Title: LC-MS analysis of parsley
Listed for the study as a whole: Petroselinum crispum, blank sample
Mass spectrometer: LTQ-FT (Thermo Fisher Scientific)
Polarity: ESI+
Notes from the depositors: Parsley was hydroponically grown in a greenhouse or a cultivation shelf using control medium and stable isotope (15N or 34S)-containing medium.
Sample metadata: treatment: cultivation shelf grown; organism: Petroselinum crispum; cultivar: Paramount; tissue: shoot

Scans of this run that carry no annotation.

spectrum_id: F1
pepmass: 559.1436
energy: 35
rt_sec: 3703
masses: [285.0956, 351.2703, 362.3041, 395.9797, 401.0818, 408.4467, 411.0601, 425.2933, 472.3177, 480.2856, 485.3661, 487.2841, 514.5314, 515.4311, 517.1270, 523.6199, 528.4550, 531.2971, 536.0859, 540.4828, 541.4064, 549.8217]
heights: [10, 9, 14, 8, 9, 11, 11, 10, 10, 12, 19, 10, 19, 10, 18, 9, 16, 24, 9, 55, 100, 11]

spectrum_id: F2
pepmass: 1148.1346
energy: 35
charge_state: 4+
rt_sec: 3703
masses: [435.4499, 480.9779, 509.9237, 532.3146, 557.3809, 717.4108, 735.4714, 761.6331, 762.4664, 800.4147, 805.9740, 817.1624, 857.2611, 949.6289, 967.5433, 985.6090, 1000.7856, 1055.3707, 1059.6234, 1103.0819, 1129.7094, 1653.4160]
heights: [11, 15, 25, 13, 21, 63, 20, 11, 22, 50, 50, 54, 39, 13, 39, 12, 20, 35, 29, 42, 100, 23]

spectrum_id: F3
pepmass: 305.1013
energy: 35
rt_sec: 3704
masses: [202.9799, 287.2569]
heights: [100, 3]

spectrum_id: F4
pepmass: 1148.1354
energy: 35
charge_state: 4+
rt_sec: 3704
masses: [655.0635, 658.3580, 732.7175, 770.5010, 790.9535, 826.9100, 876.5010, 925.9430, 955.5900, 961.6335, 968.5411, 984.6508, 1195.4255, 1285.6545, 1334.4480, 1343.8715, 1369.9215, 1419.4467, 1469.3773, 1525.5145, 1582.0385, 1673.8112]
heights: [15, 9, 11, 26, 19, 24, 34, 62, 16, 41, 11, 11, 8, 11, 100, 8, 69, 82, 13, 14, 21, 8]

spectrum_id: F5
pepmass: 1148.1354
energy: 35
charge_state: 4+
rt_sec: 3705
masses: [686.5740, 770.8519, 791.6584, 799.5090, 820.1505, 827.2100, 846.6060, 876.5471, 877.1516, 912.1687, 917.0784, 926.2020, 961.6270, 962.3726, 1334.5474, 1370.2579, 1419.3967, 1420.0233, 1469.0424, 1469.6635, 1526.1262, 1610.0492]
heights: [14, 9, 8, 8, 16, 36, 7, 17, 15, 9, 9, 43, 20, 15, 100, 55, 38, 30, 34, 8, 10, 14]

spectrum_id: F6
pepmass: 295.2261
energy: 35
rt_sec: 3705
masses: [139.0861, 149.1078, 161.0495, 165.0430, 170.9704, 179.0485, 193.1338, 207.1561, 221.0788, 231.2268, 237.1827, 241.1224, 249.1153, 259.1437, 277.1996]
heights: [1, 1, 1, 2, 1, 2, 2, 1, 1, 1, 1, 3, 3, 6, 100]

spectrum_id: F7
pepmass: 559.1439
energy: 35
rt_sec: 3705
masses: [212.0053, 255.0046, 267.8365, 335.3792, 341.4131, 350.3271, 373.1556, 415.1736, 452.5270, 459.3236, 463.3084, 477.8959, 489.2292, 499.5271, 506.4829, 515.2854, 522.7342, 523.4431, 540.4593, 541.3734, 547.3609, 550.1859]
heights: [11, 14, 18, 11, 15, 15, 20, 21, 10, 14, 11, 26, 14, 19, 11, 11, 14, 61, 59, 100, 16, 17]

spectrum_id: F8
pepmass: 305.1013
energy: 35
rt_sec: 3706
masses: [202.9891, 287.2027]
heights: [100, 4]

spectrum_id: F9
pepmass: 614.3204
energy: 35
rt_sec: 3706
masses: [388.0867, 437.1661, 438.2039, 439.2397, 448.2208, 449.1344, 451.9061, 473.7565, 479.0596, 485.1423, 552.3692, 556.3004, 568.6210, 569.4226, 570.4471, 577.4922, 578.5182, 583.2798, 595.4285, 596.4327, 597.4359, 601.0938]
heights: [6, 8, 6, 6, 9, 9, 9, 6, 6, 6, 6, 32, 6, 28, 12, 7, 8, 6, 51, 100, 13, 10]

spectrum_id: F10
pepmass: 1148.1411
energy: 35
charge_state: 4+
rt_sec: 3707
masses: [518.9970, 584.2962, 592.0209, 702.2535, 705.3002, 717.3770, 787.4717, 850.3284, 907.6985, 927.0663, 967.9658, 984.1666, 999.5181, 1006.1157, 1016.7753, 1061.7026, 1085.4611, 1087.3927, 1102.6371, 1129.6321, 1437.0209, 1581.8798]
heights: [17, 28, 74, 55, 36, 28, 35, 23, 33, 36, 89, 27, 22, 43, 100, 81, 51, 44, 25, 61, 28, 34]

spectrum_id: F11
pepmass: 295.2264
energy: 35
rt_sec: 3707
masses: [149.1499, 151.0317, 161.1416, 165.0994, 171.0300, 179.1353, 193.0748, 211.1576, 231.2223, 235.1917, 237.2106, 241.2058, 249.2355, 259.2537, 267.2032, 277.2112]
heights: [2, 1, 1, 2, 2, 2, 1, 1, 1, 1, 1, 3, 2, 5, 2, 100]

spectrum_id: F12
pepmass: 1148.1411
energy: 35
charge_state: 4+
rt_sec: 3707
masses: [714.1765, 770.8010, 812.0150, 818.2660, 827.2933, 876.5216, 877.2419, 905.2657, 912.1687, 926.3280, 938.3392, 953.0355, 961.7422, 962.6395, 1334.3557, 1334.9885, 1370.2346, 1370.9783, 1419.6534, 1420.6388, 1469.6603, 1525.7953]
heights: [11, 25, 7, 7, 13, 23, 13, 16, 10, 45, 8, 8, 54, 7, 54, 100, 63, 11, 37, 20, 36, 11]

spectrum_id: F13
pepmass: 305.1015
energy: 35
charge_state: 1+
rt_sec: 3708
masses: [203.0103, 287.1649]
heights: [100, 2]

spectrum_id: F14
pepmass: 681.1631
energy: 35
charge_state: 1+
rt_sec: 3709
masses: [258.2210, 286.1465, 301.1060, 343.2392, 463.1179, 505.0446, 531.3997, 549.2338, 595.1435, 597.9927, 634.7675, 636.3779, 637.3936, 645.1262, 648.7758, 649.4696, 662.4772, 663.3911]
heights: [4, 9, 100, 2, 7, 4, 1, 50, 7, 1, 2, 1, 2, 3, 3, 2, 5, 5]

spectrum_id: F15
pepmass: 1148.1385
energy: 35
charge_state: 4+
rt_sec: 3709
masses: [570.7646, 651.1605, 817.8593, 842.6626, 911.9576, 952.3468, 960.1062, 983.0256, 984.1425, 985.4221, 999.2197, 1087.3273, 1103.0906, 1126.5864, 1127.7275, 1129.5868, 1130.5391, 1131.5090, 1334.5225, 1367.8566, 1452.6501, 1469.4628]
heights: [23, 19, 35, 40, 61, 96, 19, 58, 22, 73, 42, 29, 78, 35, 39, 100, 21, 67, 67, 78, 30, 20]

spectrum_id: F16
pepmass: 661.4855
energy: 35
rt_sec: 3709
masses: [305.3193, 355.3534, 521.3629, 524.1664, 527.2931, 538.0286, 543.4021, 552.8796, 573.2231, 587.3742, 599.2433, 601.4490, 608.3231, 611.5262, 616.7432, 619.4145, 620.4129, 624.9554, 629.2250, 641.2866, 643.2632, 652.4722]
heights: [8, 5, 7, 6, 6, 16, 7, 11, 6, 9, 5, 6, 5, 9, 5, 36, 9, 10, 100, 5, 58, 7]

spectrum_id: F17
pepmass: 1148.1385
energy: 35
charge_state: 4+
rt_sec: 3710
masses: [622.9045, 770.4764, 818.1782, 826.9774, 876.5345, 877.2147, 896.6071, 912.2715, 917.5326, 926.0464, 926.8016, 961.5049, 962.2197, 1334.8148, 1369.8112, 1370.5372, 1371.4645, 1419.8103, 1420.4700, 1469.3724, 1470.1246, 1526.2118]
heights: [6, 10, 5, 8, 28, 12, 6, 10, 6, 20, 7, 19, 22, 100, 19, 33, 7, 45, 21, 15, 7, 8]

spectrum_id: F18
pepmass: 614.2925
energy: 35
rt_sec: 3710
masses: [311.2974, 344.9418, 381.6654, 400.2897, 407.4962, 437.1786, 438.0936, 441.3448, 464.3353, 487.5463, 525.4907, 540.3743, 553.5914, 556.4127, 567.3548, 568.2683, 569.7275, 570.4604, 577.5546, 583.2554, 595.4354, 596.3838]
heights: [5, 5, 4, 4, 4, 9, 4, 3, 8, 3, 4, 6, 4, 16, 6, 4, 10, 8, 4, 6, 26, 100]

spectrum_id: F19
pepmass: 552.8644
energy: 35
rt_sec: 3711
masses: [223.1491, 233.1795, 237.2466, 265.1006, 289.1758, 307.1332, 337.0349, 355.0853, 367.2782, 435.2493, 438.2546, 464.9850, 466.9528, 502.1987, 509.3947, 515.8376, 516.4520, 517.3343, 520.3453, 533.6560, 534.4485, 535.3535]
heights: [98, 21, 63, 100, 19, 24, 76, 25, 31, 55, 16, 17, 20, 19, 43, 18, 15, 18, 37, 29, 58, 63]

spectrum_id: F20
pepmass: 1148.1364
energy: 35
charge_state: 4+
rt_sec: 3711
masses: [770.4440, 827.2399, 876.5513, 877.1555, 877.8136, 889.9214, 904.9762, 912.1932, 926.2948, 961.7699, 1334.2433, 1335.0201, 1369.7216, 1370.5446, 1419.8187, 1420.6910, 1453.0518, 1469.3368, 1470.2902, 1525.8209, 1609.8433, 1610.6704]
heights: [13, 23, 25, 10, 7, 5, 14, 8, 42, 38, 38, 100, 12, 44, 50, 16, 5, 25, 5, 13, 7, 5]

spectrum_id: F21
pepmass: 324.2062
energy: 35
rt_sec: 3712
masses: [212.1438, 268.1782, 306.1970]
heights: [3, 100, 1]

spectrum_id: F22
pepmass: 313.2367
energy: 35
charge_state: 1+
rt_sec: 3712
masses: [95.0635, 122.9147, 157.0552, 187.0640, 195.2021, 227.1739, 231.7794, 241.0807, 253.2401, 254.2010, 255.1511, 257.2308, 262.8766, 266.7708, 271.2766, 272.1335, 277.1484, 281.2952, 285.2654, 295.1909, 296.1815, 304.1582]
heights: [2, 4, 3, 2, 3, 3, 2, 3, 4, 2, 5, 4, 2, 3, 10, 5, 6, 3, 8, 100, 7, 5]

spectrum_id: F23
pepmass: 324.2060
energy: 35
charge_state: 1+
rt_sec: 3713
masses: [212.1451, 268.1560, 306.2054]
heights: [3, 100, 1]

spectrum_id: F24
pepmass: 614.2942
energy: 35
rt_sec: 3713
masses: [265.1632, 321.3781, 423.3041, 431.4177, 437.2542, 451.3565, 465.3970, 478.5455, 532.1262, 547.4962, 552.3203, 556.3276, 557.3917, 569.2890, 570.3038, 571.7126, 577.4691, 578.3632, 579.1657, 595.3330, 596.2885, 597.3204]
heights: [5, 6, 6, 5, 6, 6, 7, 5, 6, 6, 7, 9, 4, 13, 7, 6, 6, 5, 6, 29, 100, 20]

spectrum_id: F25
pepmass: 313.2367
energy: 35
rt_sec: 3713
masses: [95.0069, 123.0255, 145.0071, 197.1740, 221.2511, 236.2152, 253.1883, 255.1448, 257.1416, 264.1899, 267.2186, 269.3123, 271.1050, 272.0542, 277.2862, 283.2293, 285.1805, 294.6918, 295.3038, 296.1516, 298.3302, 304.1448]
heights: [3, 4, 3, 4, 3, 4, 3, 3, 8, 3, 12, 7, 16, 9, 9, 4, 13, 9, 100, 4, 6, 5]

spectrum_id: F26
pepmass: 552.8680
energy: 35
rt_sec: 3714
masses: [223.0871, 237.2332, 264.9227, 283.2770, 289.0980, 307.1499, 336.9627, 354.9043, 369.2789, 373.3181, 435.2941, 441.5232, 452.1711, 502.5394, 509.0839, 516.1979, 517.0417, 520.2890, 524.2621, 534.3681, 535.4085, 544.3024]
heights: [85, 49, 100, 11, 9, 29, 77, 28, 12, 10, 27, 11, 9, 10, 21, 31, 9, 25, 22, 40, 37, 10]

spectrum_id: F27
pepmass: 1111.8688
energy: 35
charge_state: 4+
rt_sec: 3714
masses: [526.6534, 547.5532, 592.0399, 648.4827, 695.8064, 704.7759, 705.4034, 859.5708, 1012.8826, 1035.6565, 1050.6669, 1093.4478, 1187.9590, 1296.0093, 1364.1772, 1408.9033, 1410.0056, 1486.6191, 1518.3949, 1518.9950, 1519.8306, 1575.3372]
heights: [5, 8, 11, 25, 7, 30, 11, 10, 33, 8, 8, 9, 6, 7, 26, 13, 10, 9, 93, 100, 7, 7]

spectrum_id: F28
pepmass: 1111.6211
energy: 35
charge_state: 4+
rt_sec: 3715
masses: [520.4427, 526.1429, 535.7619, 591.9879, 639.5153, 648.4969, 678.6802, 690.9769, 704.7582, 705.6370, 737.0994, 954.7722, 1012.9236, 1286.0249, 1353.9259, 1363.8124, 1364.4435, 1408.8561, 1486.3225, 1518.7847, 1519.9117, 1550.6959]
heights: [3, 3, 5, 5, 5, 9, 2, 3, 17, 8, 2, 3, 10, 2, 3, 4, 10, 9, 5, 100, 6, 3]

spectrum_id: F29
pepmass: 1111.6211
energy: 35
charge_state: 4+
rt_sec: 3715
masses: [454.2983, 491.0767, 583.0156, 640.0530, 648.1882, 673.2029, 705.0614, 761.5016, 889.6493, 1012.5020, 1040.0156, 1050.5706, 1067.4883, 1094.5024, 1098.7042, 1182.9993, 1364.0339, 1408.8417, 1486.0996, 1518.5310, 1519.7247, 1631.6644]
heights: [3, 5, 3, 4, 4, 5, 15, 3, 3, 22, 6, 10, 3, 4, 6, 5, 9, 9, 3, 100, 4, 5]

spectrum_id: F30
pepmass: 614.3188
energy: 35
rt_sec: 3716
masses: [343.2000, 370.3229, 385.1849, 431.4297, 477.0219, 523.9641, 525.8633, 532.6509, 541.3732, 553.2999, 556.2153, 567.3254, 569.4702, 570.3904, 571.4093, 577.6726, 578.5345, 582.4147, 587.4756, 596.1359, 597.1260, 605.1623]
heights: [3, 3, 3, 4, 3, 3, 3, 4, 6, 3, 3, 4, 20, 4, 6, 4, 3, 3, 3, 100, 8, 3]
